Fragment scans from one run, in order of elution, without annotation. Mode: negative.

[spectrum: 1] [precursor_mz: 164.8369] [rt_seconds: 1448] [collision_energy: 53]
m/z|rel_int
68.8893|15
78.9595|24
90.9105|15
164.8374|100
//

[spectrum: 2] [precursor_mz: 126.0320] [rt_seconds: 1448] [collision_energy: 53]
m/z|rel_int
58.5154|84
67.3209|86
86.2937|100
101.0000|96
104.7345|98
//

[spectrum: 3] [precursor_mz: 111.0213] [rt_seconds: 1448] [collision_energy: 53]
m/z|rel_int
78.9600|87
89.6643|78
100.8237|90
101.4803|97
111.0218|100
//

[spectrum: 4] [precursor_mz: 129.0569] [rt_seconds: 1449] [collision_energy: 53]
m/z|rel_int
54.0503|7
63.0613|9
84.9437|100
91.9917|19
//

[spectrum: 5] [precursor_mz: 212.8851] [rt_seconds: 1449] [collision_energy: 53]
m/z|rel_int
61.9883|100
91.9926|30
102.1286|16
111.0763|15
120.9003|85
//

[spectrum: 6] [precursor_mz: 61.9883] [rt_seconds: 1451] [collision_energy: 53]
m/z|rel_int
61.9883|100
//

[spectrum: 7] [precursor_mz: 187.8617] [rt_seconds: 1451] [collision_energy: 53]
m/z|rel_int
61.9884|100
141.8695|61
159.8801|36
187.8621|4
//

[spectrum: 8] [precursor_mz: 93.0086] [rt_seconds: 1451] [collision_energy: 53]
m/z|rel_int
68.0763|96
81.9120|100
//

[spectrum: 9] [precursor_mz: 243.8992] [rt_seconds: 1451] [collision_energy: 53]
m/z|rel_int
61.9883|100
243.8990|3
//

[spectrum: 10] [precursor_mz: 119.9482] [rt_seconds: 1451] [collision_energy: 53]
m/z|rel_int
61.9884|100
74.2455|5
83.4849|5
83.9035|6
91.3480|5
91.9930|9
//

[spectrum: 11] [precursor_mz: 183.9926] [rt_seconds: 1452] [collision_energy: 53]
m/z|rel_int
60.0728|6
68.9959|100
69.9992|46
91.9908|8
113.9905|18
//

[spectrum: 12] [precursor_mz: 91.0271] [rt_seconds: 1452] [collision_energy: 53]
m/z|rel_int
54.5487|100
//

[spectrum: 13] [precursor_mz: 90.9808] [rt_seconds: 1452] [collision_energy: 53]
m/z|rel_int
57.2686|69
84.7029|81
87.7571|100
//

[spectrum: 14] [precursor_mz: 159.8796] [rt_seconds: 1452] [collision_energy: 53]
m/z|rel_int
59.9633|7
61.9883|100
91.9911|15
141.8694|36
159.8804|34
//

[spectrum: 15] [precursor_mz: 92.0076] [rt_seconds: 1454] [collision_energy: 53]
m/z|rel_int
64.9975|87
69.9145|100
//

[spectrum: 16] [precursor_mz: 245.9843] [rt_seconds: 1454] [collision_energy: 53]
m/z|rel_int
61.9884|100
//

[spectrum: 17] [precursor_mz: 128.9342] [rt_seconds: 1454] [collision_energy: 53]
m/z|rel_int
84.9437|100
86.1308|9
91.9937|13
119.7847|10
//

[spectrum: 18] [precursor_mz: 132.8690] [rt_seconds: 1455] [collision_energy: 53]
m/z|rel_int
59.9941|8
68.9958|59
108.0126|10
112.9871|10
132.8694|100
//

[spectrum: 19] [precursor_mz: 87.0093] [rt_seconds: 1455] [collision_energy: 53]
m/z|rel_int
61.0402|55
63.3791|61
72.5790|58
87.0094|100
//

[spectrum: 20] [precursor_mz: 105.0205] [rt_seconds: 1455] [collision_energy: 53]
m/z|rel_int
52.0235|5
59.0138|100
95.1630|5
//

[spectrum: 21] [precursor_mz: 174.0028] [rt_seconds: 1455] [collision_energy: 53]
m/z|rel_int
55.4758|8
61.9883|100
71.4034|8
86.9062|8
91.9895|10
//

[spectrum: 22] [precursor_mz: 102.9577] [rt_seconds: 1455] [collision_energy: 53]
m/z|rel_int
52.2848|100
71.4990|99
74.6013|95
//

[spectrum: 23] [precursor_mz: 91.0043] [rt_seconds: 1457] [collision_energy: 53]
m/z|rel_int
53.3282|72
53.8412|75
54.3447|100
54.3759|79
55.1316|71
55.7271|76
66.1407|78
66.3925|88
67.4724|76
68.6064|85
82.1203|89
85.6567|97
//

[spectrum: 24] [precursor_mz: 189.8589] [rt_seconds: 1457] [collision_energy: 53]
m/z|rel_int
61.9884|100
143.8665|57
161.8771|39
189.8593|7
//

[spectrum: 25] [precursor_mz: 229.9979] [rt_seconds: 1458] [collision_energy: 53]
m/z|rel_int
68.9959|100
69.9993|26
91.9907|7
112.9872|19
113.9904|14
//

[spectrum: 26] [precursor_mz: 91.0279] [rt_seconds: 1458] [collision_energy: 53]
m/z|rel_int
54.0668|91
54.8958|84
58.0829|83
59.9426|78
60.0802|83
62.9715|90
62.9931|100
65.9952|89
68.0217|90
71.9902|95
78.9541|81
85.9433|97
88.0139|95
//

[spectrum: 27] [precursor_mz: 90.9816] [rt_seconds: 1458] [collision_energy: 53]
m/z|rel_int
73.5461|97
82.2377|100
//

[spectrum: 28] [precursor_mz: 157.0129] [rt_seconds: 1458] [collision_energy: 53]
m/z|rel_int
57.6156|38
72.5942|41
86.5022|40
89.0251|100
92.5097|37
137.3788|34
140.8194|34
143.2294|35
//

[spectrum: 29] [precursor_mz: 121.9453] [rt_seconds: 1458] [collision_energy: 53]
m/z|rel_int
61.9883|100
66.0351|16
94.0307|29
//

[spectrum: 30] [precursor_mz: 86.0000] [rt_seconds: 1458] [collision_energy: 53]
m/z|rel_int
86.0003|100
//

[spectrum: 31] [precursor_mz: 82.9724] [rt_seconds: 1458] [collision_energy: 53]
m/z|rel_int
63.8844|100
73.8647|93
75.1390|95
//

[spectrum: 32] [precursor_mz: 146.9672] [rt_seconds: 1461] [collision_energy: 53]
m/z|rel_int
61.9883|100
//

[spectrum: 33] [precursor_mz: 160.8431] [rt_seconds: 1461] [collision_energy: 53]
m/z|rel_int
51.1622|3
74.6489|4
91.2276|4
91.9878|6
91.9929|8
160.8434|100
//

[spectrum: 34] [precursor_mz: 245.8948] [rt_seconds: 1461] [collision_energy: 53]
m/z|rel_int
61.9883|100
//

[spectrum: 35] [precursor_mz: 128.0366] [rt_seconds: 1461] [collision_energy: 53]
m/z|rel_int
54.9892|13
122.1190|16
124.0998|17
128.0368|100
//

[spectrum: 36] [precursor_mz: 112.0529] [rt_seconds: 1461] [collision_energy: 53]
m/z|rel_int
66.3805|10
75.2723|9
91.9926|13
103.1685|10
112.0529|100
//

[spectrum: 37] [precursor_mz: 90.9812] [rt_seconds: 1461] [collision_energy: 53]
m/z|rel_int
62.1047|90
63.0349|98
78.0700|98
78.5437|100
//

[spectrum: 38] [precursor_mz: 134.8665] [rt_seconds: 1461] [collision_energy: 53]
m/z|rel_int
65.0146|45
66.8975|10
89.0251|37
92.0262|100
134.8669|91
//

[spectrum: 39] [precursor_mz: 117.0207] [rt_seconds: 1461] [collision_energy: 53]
m/z|rel_int
59.0137|40
73.0298|100
76.8772|29
76.8815|27
96.0585|31
99.9269|63
117.0207|33
//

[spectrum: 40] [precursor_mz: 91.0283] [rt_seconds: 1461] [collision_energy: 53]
m/z|rel_int
50.1518|74
53.9732|77
55.4311|84
55.4339|89
77.2610|100
81.4712|87
//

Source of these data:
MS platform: Thermo Q Exactive Orbitrap
Preparation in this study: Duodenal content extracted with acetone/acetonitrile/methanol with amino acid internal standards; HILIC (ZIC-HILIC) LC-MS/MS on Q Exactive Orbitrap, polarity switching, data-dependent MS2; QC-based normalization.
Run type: pooled QC
Sample: chromatography: HILIC; Merck SeQuant ZIC-HILIC (150 x 2.1 mm, 5 µm); sample source: Quality Control; treatment group: Quality Control
Study: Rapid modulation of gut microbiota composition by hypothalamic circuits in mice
